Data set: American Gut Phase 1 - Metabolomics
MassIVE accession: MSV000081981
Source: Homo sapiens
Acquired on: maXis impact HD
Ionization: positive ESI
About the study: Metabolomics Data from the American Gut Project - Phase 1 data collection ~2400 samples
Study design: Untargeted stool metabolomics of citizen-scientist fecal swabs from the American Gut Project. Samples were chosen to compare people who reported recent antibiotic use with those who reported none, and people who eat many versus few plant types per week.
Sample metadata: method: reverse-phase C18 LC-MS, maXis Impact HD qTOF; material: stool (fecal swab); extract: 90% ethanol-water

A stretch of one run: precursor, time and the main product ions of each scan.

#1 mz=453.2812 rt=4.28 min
453.280 1.000 | 451.275 0.134 | 432.721 0.084 | 297.158 0.070 | 351.077 0.063 | 255.167 0.055 | 393.720 0.050 | 163.097 0.046 | 416.255 0.046 | 207.111 0.045 | 265.173 0.044 | 156.078 0.043 | 126.093 0.041 | 360.154 0.041 | 393.261 0.041 | 451.210 0.041 | 427.264 0.040 | 444.246 0.040 | 121.048 0.037 | 135.076 0.037 | 451.239 0.036 | 149.094 0.035

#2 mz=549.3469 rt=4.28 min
549.341 1.000 | 299.177 0.977 | 300.184 0.667 | 547.327 0.351 | 301.186 0.172 | 426.270 0.155 | 133.086 0.143 | 488.335 0.126 | 425.267 0.118 | 254.157 0.103 | 225.132 0.099 | 271.144 0.095 | 227.165 0.093 | 302.191 0.093 | 531.276 0.087 | 284.157 0.085 | 180.107 0.081 | 288.212 0.078 | 427.274 0.078 | 238.116 0.076 | 422.240 0.076 | 515.247 0.074

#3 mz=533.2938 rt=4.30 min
533.294 1.000 | 531.326 0.049 | 393.240 0.046 | 475.279 0.039 | 198.161 0.037 | 145.084 0.032 | 460.255 0.032 | 163.101 0.031 | 299.242 0.030 | 415.255 0.030 | 507.671 0.029 | 221.117 0.029 | 152.959 0.028 | 239.128 0.027 | 475.679 0.027 | 435.780 0.026 | 474.353 0.026 | 245.098 0.026 | 257.097 0.026 | 371.197 0.026 | 476.238 0.026 | 508.679 0.026

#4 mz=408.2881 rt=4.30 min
406.273 1.000 | 408.289 0.683 | 214.122 0.064 | 215.127 0.053

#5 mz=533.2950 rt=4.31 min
533.293 1.000 | 283.186 0.090 | 177.104 0.081 | 475.285 0.081 | 119.083 0.078 | 133.085 0.075 | 475.367 0.074 | 195.089 0.073 | 437.318 0.067 | 80.055 0.065 | 141.071 0.060 | 475.151 0.060 | 248.787 0.055 | 366.170 0.053 | 456.362 0.053 | 221.138 0.051 | 227.143 0.051 | 239.120 0.051 | 87.043 0.050 | 531.303 0.048 | 166.097 0.047 | 485.997 0.047

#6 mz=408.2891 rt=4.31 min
406.274 1.000 | 408.289 0.773 | 214.120 0.063 | 216.138 0.055 | 215.129 0.050

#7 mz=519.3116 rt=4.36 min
519.313 1.000 | 447.291 0.153 | 448.294 0.100 | 229.154 0.076 | 510.261 0.060 | 500.285 0.056 | 517.311 0.056 | 310.178 0.054 | 151.070 0.052 | 434.269 0.051 | 516.286 0.051 | 393.109 0.050 | 517.195 0.050 | 145.050 0.049 | 215.133 0.049 | 183.106 0.047 | 284.118 0.045 | 510.797 0.045 | 372.087 0.044 | 122.062 0.042 | 259.063 0.042 | 309.907 0.042

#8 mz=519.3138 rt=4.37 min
519.312 1.000 | 447.294 0.263 | 229.153 0.054 | 389.249 0.045 | 251.095 0.043 | 129.092 0.040 | 364.160 0.040 | 448.297 0.040 | 284.136 0.038 | 149.126 0.037 | 224.136 0.036 | 307.976 0.036 | 177.108 0.035 | 191.081 0.035 | 278.154 0.034 | 434.183 0.034 | 516.231 0.032 | 387.223 0.031 | 400.247 0.031 | 256.158 0.030 | 351.232 0.030 | 517.326 0.030

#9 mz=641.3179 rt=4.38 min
516.235 1.000 | 641.322 0.722 | 517.236 0.346 | 301.154 0.333 | 429.168 0.159 | 431.179 0.158 | 302.160 0.131 | 430.167 0.097 | 257.130 0.087 | 229.135 0.082 | 518.238 0.077 | 413.169 0.071 | 289.157 0.061 | 303.134 0.058 | 303.171 0.057 | 83.045 0.056 | 328.146 0.054 | 401.181 0.052 | 304.135 0.051 | 329.150 0.050 | 257.163 0.044 | 243.146 0.042

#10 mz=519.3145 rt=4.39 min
519.314 1.000 | 447.293 0.374 | 448.292 0.128 | 89.056 0.110 | 229.158 0.090 | 237.080 0.058 | 517.308 0.057 | 485.299 0.050 | 391.060 0.047 | 464.858 0.047 | 268.159 0.046 | 166.091 0.044 | 167.144 0.043 | 480.216 0.043 | 221.137 0.040 | 364.786 0.040 | 457.202 0.040 | 132.082 0.039 | 206.886 0.039 | 240.080 0.039 | 262.132 0.039 | 269.123 0.039

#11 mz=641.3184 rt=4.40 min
516.235 1.000 | 641.318 0.720 | 301.154 0.309 | 517.239 0.229 | 429.163 0.191 | 257.129 0.106 | 430.170 0.092 | 431.183 0.078 | 328.140 0.073 | 518.236 0.065 | 303.133 0.063 | 302.156 0.058 | 329.147 0.053

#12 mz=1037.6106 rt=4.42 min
1037.595 1.000 | 639.348 0.384 | 809.453 0.384 | 157.102 0.238 | 256.151 0.225 | 867.514 0.200 | 285.141 0.187 | 691.367 0.187 | 397.226 0.181 | 868.528 0.178 | 540.334 0.175 | 437.533 0.171 | 651.931 0.165 | 369.223 0.159 | 284.142 0.156 | 781.454 0.152 | 247.169 0.149 | 268.168 0.149 | 1034.421 0.149 | 183.116 0.143 | 398.228 0.143 | 511.340 0.143
